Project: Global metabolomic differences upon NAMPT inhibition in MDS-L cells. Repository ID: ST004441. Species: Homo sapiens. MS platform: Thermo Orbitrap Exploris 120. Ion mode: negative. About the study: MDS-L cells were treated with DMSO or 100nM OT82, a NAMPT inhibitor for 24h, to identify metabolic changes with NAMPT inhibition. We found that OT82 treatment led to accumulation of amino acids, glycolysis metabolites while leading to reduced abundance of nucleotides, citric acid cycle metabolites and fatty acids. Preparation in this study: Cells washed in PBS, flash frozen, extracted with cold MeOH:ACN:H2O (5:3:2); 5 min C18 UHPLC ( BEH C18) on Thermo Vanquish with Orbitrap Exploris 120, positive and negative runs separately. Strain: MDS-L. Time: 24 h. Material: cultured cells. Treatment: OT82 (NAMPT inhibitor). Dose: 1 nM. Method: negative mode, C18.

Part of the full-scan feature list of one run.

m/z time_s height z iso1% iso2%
760.512 202 2.7e4 - - -
311.981 202 5.8e4 - - -
171.832 202 4.9e4 - - -
130.957 202 3.5e4 - - -
671.298 202 3.0e4 - - -
347.094 202 2.7e4 - - -
595.374 202 2.7e4 - - -
177.913 202 2.9e4 - - -
207.106 202 3.4e4 - - -
165.056 202 3.0e4 - - -
538.377 202 2.8e4 - - -
211.061 202 2.8e4 - - -
227.074 203 4.9e4 - - -
157.872 203 4.4e4 - - -
134.047 203 3.2e4 - - -
275.114 203 2.8e4 - - -
99.926 203 3.2e5 - - -
313.079 203 8.3e4 - - -
248.582 203 6.5e4 - - -
517.393 203 5.5e4 - - -
185.046 203 5.0e4 - - -
257.139 203 3.6e4 - - -
138.890 203 3.3e4 - - -
373.297 203 3.2e4 - - -
239.060 203 3.2e5 1 9 13
295.264 203 1.5e5 - - -
169.834 203 1.2e5 - - -
240.059 203 7.5e4 - - -
820.187 203 6.8e4 - - -
183.066 203 3.8e4 - - -
207.012 203 3.5e4 - - -
351.221 203 3.3e4 - - -
215.033 203 2.6e4 - - -
795.166 204 1.0e5 - - -
212.979 204 4.5e4 - - -
115.004 204 4.3e4 - - -
764.523 204 4.2e4 - - -
158.912 204 4.0e4 - - -
822.185 204 3.6e4 - - -
113.061 204 3.5e4 - - -
850.490 204 3.2e4 - - -
249.153 204 2.7e4 - - -
223.028 204 1.5e5 - - -
119.947 204 1.4e5 - - -
92.928 204 9.7e4 - - -
299.149 204 4.3e4 - - -
116.893 204 3.8e4 - - -
654.461 204 3.7e4 - - -
145.039 204 3.7e4 - - -
158.082 204 3.4e4 - - -
82.029 204 3.0e4 - - -
83.025 204 1.1e5 - - -
119.933 204 7.7e4 - - -
797.164 204 5.0e4 - - -
145.027 204 3.9e4 - - -
220.968 204 3.0e4 - - -
165.041 204 1.6e5 - - -
121.030 204 9.6e4 - - -
535.413 204 7.1e4 - - -
821.187 204 4.4e4 - - -
116.904 204 3.9e4 - - -
215.859 204 3.5e4 - - -
513.365 204 3.5e4 - - -
253.217 204 2.9e4 - - -
793.168 205 1.3e5 1 55 -
156.997 205 4.2e4 - - -
392.317 205 4.0e4 - - -
162.866 205 3.8e4 - - -
303.109 205 3.4e4 - - -
241.996 205 2.9e4 - - -
109.016 205 2.8e4 - - -
677.449 205 2.6e4 - - -
796.166 205 5.9e4 - - -
459.327 205 2.9e4 - - -
66.018 205 4.3e4 - - -
116.912 205 3.1e4 - - -
168.034 205 3.6e4 - - -
202.958 205 3.2e4 - - -
121.039 205 3.0e4 - - -
169.087 205 2.9e4 - - -
678.552 206 5.6e4 - - -
116.951 206 5.1e4 - - -
116.945 206 3.4e4 - - -
594.220 206 3.3e4 - - -
161.022 206 2.8e4 - - -
445.239 206 4.4e4 - - -
217.108 206 3.2e4 - - -
760.512 206 3.3e4 - - -
155.071 206 3.3e4 - - -
242.176 206 2.7e4 - - -
99.926 207 2.7e5 - - -
137.024 207 3.9e4 - - -
116.896 207 2.7e4 - - -
367.215 207 4.9e4 - - -
536.406 207 4.2e4 - - -
570.331 207 3.3e4 - - -
347.094 207 3.2e4 - - -
590.339 207 3.2e4 - - -
171.831 207 5.2e4 - - -
199.170 207 4.3e4 - - -
116.964 207 3.4e4 - - -
212.911 207 3.3e4 - - -
138.020 207 2.8e4 - - -
162.914 207 1.1e5 - - -
136.991 207 4.4e4 - - -
816.576 207 4.2e4 - - -
177.913 207 4.0e4 - - -
561.437 207 3.9e4 - - -
618.485 207 3.8e4 - - -
611.329 207 3.0e4 - - -
671.296 207 2.9e4 - - -
243.160 208 3.6e4 - - -
293.080 208 3.2e4 - - -
876.506 208 3.2e4 - - -
247.082 208 2.9e4 - - -
889.576 208 2.7e4 - - -
453.271 208 2.7e4 - - -
128.933 208 4.2e4 - - -
513.355 208 3.9e4 - - -
834.524 208 3.8e4 - - -
257.139 208 3.3e4 - - -
764.523 208 2.9e4 - - -
345.155 208 2.9e4 - - -
411.094 208 2.8e4 - - -
286.986 208 2.8e4 - - -
513.365 209 3.3e4 - - -
295.264 209 4.1e5 1 22 -
625.560 209 5.5e4 - - -
571.326 209 4.6e4 - - -
168.034 209 3.6e4 - - -
377.267 209 3.4e4 - - -
569.329 209 7.3e4 - - -
122.976 209 4.0e4 - - -
173.118 209 4.0e4 - - -
306.197 209 3.7e4 - - -
551.362 209 3.2e4 - - -
317.161 209 2.8e4 - - -
116.911 209 2.8e4 - - -
822.438 209 2.7e4 - - -
287.150 209 2.7e4 - - -
745.503 209 6.9e4 1 49 -
719.487 209 3.5e4 - - -
425.110 209 3.4e4 - - -
487.268 209 3.2e4 - - -
420.151 209 3.0e4 - - -
276.058 209 2.7e4 - - -
369.301 210 5.5e4 - - -
381.232 210 4.9e4 - - -
163.912 210 4.4e4 - - -
249.078 210 4.3e4 - - -
321.211 210 3.6e4 - - -
202.906 210 3.4e4 - - -
816.576 210 2.8e4 - - -
122.024 210 2.7e4 - - -
231.051 210 3.9e4 - - -
317.779 210 3.4e4 - - -
755.527 210 3.2e4 - - -
141.924 210 5.8e4 - - -
118.918 210 4.4e4 - - -
241.996 210 4.2e4 - - -
392.317 210 4.0e4 - - -
201.040 210 3.6e4 - - -
354.204 210 3.4e4 - - -
132.923 210 3.4e4 - - -
116.960 210 2.7e4 - - -
99.926 211 3.7e5 - - -
201.906 211 2.2e5 - - -
339.327 211 1.4e5 1 32 -
367.270 211 5.3e4 - - -
320.190 211 3.9e4 - - -
375.166 211 3.7e4 - - -
371.138 211 3.6e4 - - -
342.173 211 3.4e4 - - -
182.989 211 3.2e4 - - -
369.268 211 3.1e4 - - -
239.093 211 2.9e4 - - -
197.082 211 2.8e4 - - -
307.096 211 2.8e4 - - -
850.491 211 2.7e4 - - -
171.832 211 5.6e4 - - -
679.547 211 5.2e4 - - -
221.067 211 3.7e4 - - -
401.141 211 2.8e4 - - -
135.042 211 4.4e4 - - -
177.913 211 3.7e4 - - -
113.061 211 3.2e4 - - -
788.545 211 3.7e4 - - -
229.145 211 3.1e4 - - -
171.832 212 7.7e4 - - -
157.872 212 3.6e4 - - -
536.406 212 3.3e4 - - -
99.045 212 3.1e4 - - -
137.024 212 3.0e4 - - -
135.945 212 5.1e4 - - -
116.944 212 4.2e4 - - -
185.045 212 3.6e4 - - -
243.124 212 4.6e4 - - -
111.009 212 3.1e4 - - -
162.914 212 1.2e5 - - -
366.222 212 7.2e4 - - -
221.082 212 5.5e4 - - -
128.933 212 4.3e4 - - -
618.485 212 4.2e4 - - -
834.523 212 3.5e4 - - -
246.106 212 3.4e4 - - -
249.153 212 3.4e4 - - -
513.355 212 3.4e4 - - -
395.293 212 3.2e4 - - -
115.004 212 3.1e4 - - -
211.988 212 3.0e4 - - -
303.109 212 2.8e4 - - -
837.486 212 2.7e4 - - -
487.268 212 2.7e4 - - -
677.550 213 1.1e5 - - -
100.926 213 5.8e4 - - -
211.061 213 3.7e4 - - -
289.129 213 3.3e4 - - -
96.009 213 3.2e4 - - -
223.798 213 3.2e4 - - -
82.029 213 2.9e4 - - -
377.300 213 3.8e4 - - -
158.912 213 3.5e4 - - -
236.817 213 2.9e4 - - -
232.091 213 2.7e4 - - -
143.108 213 2.7e4 - - -
446.170 214 5.8e4 - - -
199.170 214 2.9e4 - - -
116.951 214 4.7e4 - - -
116.962 214 4.0e4 - - -
97.931 214 4.0e4 - - -
116.904 214 3.8e4 - - -
137.024 214 3.3e4 - - -
213.186 214 3.0e4 - - -
160.869 214 2.8e4 - - -
301.166 214 2.6e4 - - -
130.957 214 4.6e4 - - -
162.866 214 4.1e4 - - -
342.173 214 3.3e4 - - -
92.928 214 1.1e5 - - -
223.020 214 4.8e4 - - -
185.045 214 4.5e4 - - -
116.910 214 4.2e4 - - -
189.077 214 3.7e4 - - -
156.997 214 3.5e4 - - -
202.970 214 2.9e4 - - -
136.027 214 2.7e4 - - -
517.393 215 4.5e4 - - -
764.523 215 4.2e4 - - -
116.895 215 3.5e4 - - -
247.082 215 3.5e4 - - -
137.987 215 3.1e4 - - -
155.035 215 4.0e4 - - -
276.058 215 3.8e4 - - -
169.087 215 3.5e4 - - -
297.244 215 3.1e4 - - -
210.044 215 2.9e4 - - -
315.109 215 2.9e4 - - -
411.094 215 2.8e4 - - -
153.869 215 1.1e5 - - -
116.915 215 7.4e4 - - -
468.290 215 4.2e4 - - -
257.067 215 4.0e4 - - -
876.506 215 4.0e4 - - -
141.924 215 3.8e4 - - -
459.351 215 3.1e4 - - -
173.829 215 2.6e4 - - -
118.970 215 9.4e4 - - -
176.884 215 7.9e4 - - -
116.963 215 5.6e4 - - -
126.936 215 4.0e4 - - -
155.071 215 3.8e4 - - -
348.203 215 3.4e4 - - -
239.060 215 2.7e4 - - -
421.148 216 7.5e4 - - -
94.925 216 7.3e4 - - -
181.014 216 4.6e4 - - -
257.139 216 4.6e4 - - -
171.030 216 4.3e4 - - -
329.161 216 4.0e4 - - -
243.160 216 3.5e4 - - -
253.217 216 2.8e4 - - -
120.931 216 2.7e4 - - -
345.883 216 1.4e5 1 33 18
807.503 216 4.2e4 - - -
122.024 216 2.9e4 - - -
680.477 216 2.8e4 - - -
147.019 217 5.8e4 - - -
175.887 217 4.0e4 - - -
590.338 217 3.4e4 - - -
171.832 217 5.2e4 - - -
145.039 217 5.1e4 - - -
145.027 217 3.1e4 - - -
759.509 217 4.9e4 - - -
217.108 217 3.7e4 - - -
138.890 218 5.5e4 - - -
116.947 218 6.9e4 - - -
199.851 218 5.9e4 - - -
227.129 218 3.9e4 - - -
202.958 218 3.5e4 - - -
199.098 218 3.5e4 - - -
214.827 218 3.3e4 - - -
155.071 218 3.3e4 - - -
121.039 218 3.1e4 - - -
137.892 218 2.5e5 - - -
112.955 218 1.1e5 - - -
342.178 218 8.3e4 - - -
155.866 218 7.5e4 - - -
159.919 218 6.3e4 - - -
329.270 218 6.3e4 - - -
200.986 218 5.6e4 - - -
182.989 218 3.4e4 - - -
277.051 218 1.8e5 - - -
341.223 218 1.2e5 1 31 -
523.349 218 1.2e5 - - -
525.201 218 7.4e4 1 46 -
272.820 218 5.9e4 - - -
116.945 218 5.6e4 - - -
166.023 218 4.9e4 - - -
513.355 218 4.3e4 - - -
177.913 218 4.3e4 - - -
347.094 218 4.2e4 - - -
837.486 218 4.1e4 - - -
470.261 218 3.9e4 - - -
168.981 218 3.3e4 - - -
567.536 219 1.3e5 1 46 -
171.832 219 6.3e4 - - -
276.054 219 6.3e4 - - -
215.859 219 6.1e4 - - -
594.219 219 3.7e4 - - -
196.029 219 3.1e4 - - -
132.900 219 2.7e5 - - -
423.182 219 1.9e5 1 18 -
669.298 219 1.8e5 - - -
319.241 219 1.0e5 - - -
116.895 219 5.4e4 - - -
119.933 219 1.4e5 - - -
128.960 219 6.8e4 - - -
383.190 219 4.7e4 - - -
75.009 219 4.3e4 - - -
80.002 219 4.3e4 - - -
116.903 219 4.1e4 - - -
321.238 219 4.0e4 - - -
445.372 219 1.9e5 1 41 -
93.021 219 1.6e5 - - -
419.151 219 1.5e5 - - -
757.657 219 1.3e5 1 54 -
589.518 219 1.2e5 1 54 -
351.252 219 8.9e4 - - -
443.242 219 8.4e4 - - -
589.469 219 8.1e4 - - -
588.341 219 8.0e4 - - -
171.832 219 5.4e4 - - -
861.549 219 4.8e4 - - -
679.546 219 4.8e4 - - -
524.352 219 4.6e4 - - -
116.997 219 2.7e4 - - -
445.239 220 5.7e4 - - -
344.886 220 5.7e4 - - -
117.055 220 3.3e4 - - -
760.511 220 3.3e4 - - -
116.858 220 2.7e4 - - -
169.834 220 1.5e5 - - -
258.864 220 1.1e5 - - -
670.300 220 9.1e4 - - -
297.244 220 2.9e4 - - -
257.139 220 2.7e4 - - -
135.042 221 5.9e4 - - -
146.962 221 5.3e4 - - -
399.975 221 4.6e4 - - -
309.280 221 7.6e4 - - -
116.964 221 5.7e4 - - -
79.018 221 4.5e4 - - -
218.852 221 2.6e5 - - -
80.965 221 2.9e4 - - -
316.779 221 2.5e5 1 34 -
236.817 221 5.3e4 - - -
211.134 221 3.3e4 - - -
218.858 222 8.0e4 - - -
116.948 222 7.7e4 - - -
116.905 222 4.4e4 - - -
163.912 222 3.4e4 - - -
116.973 222 1.0e5 - - -
285.098 222 4.9e4 - - -
126.936 222 3.6e4 - - -
146.966 222 3.2e4 - - -
347.880 222 4.8e4 - - -
219.852 222 3.6e4 - - -
478.390 222 2.8e4 - - -
338.761 223 1.0e5 - - -
366.220 223 9.2e4 - - -
535.402 223 8.6e4 - - -
314.785 223 4.6e4 - - -
339.761 223 4.4e4 - - -
343.886 223 2.0e5 - - -
234.820 223 1.5e5 - - -
235.820 223 5.5e4 - - -
149.945 223 3.6e4 - - -
343.171 223 2.4e5 - - -
501.110 223 5.3e4 - - -
270.797 223 5.2e4 - - -
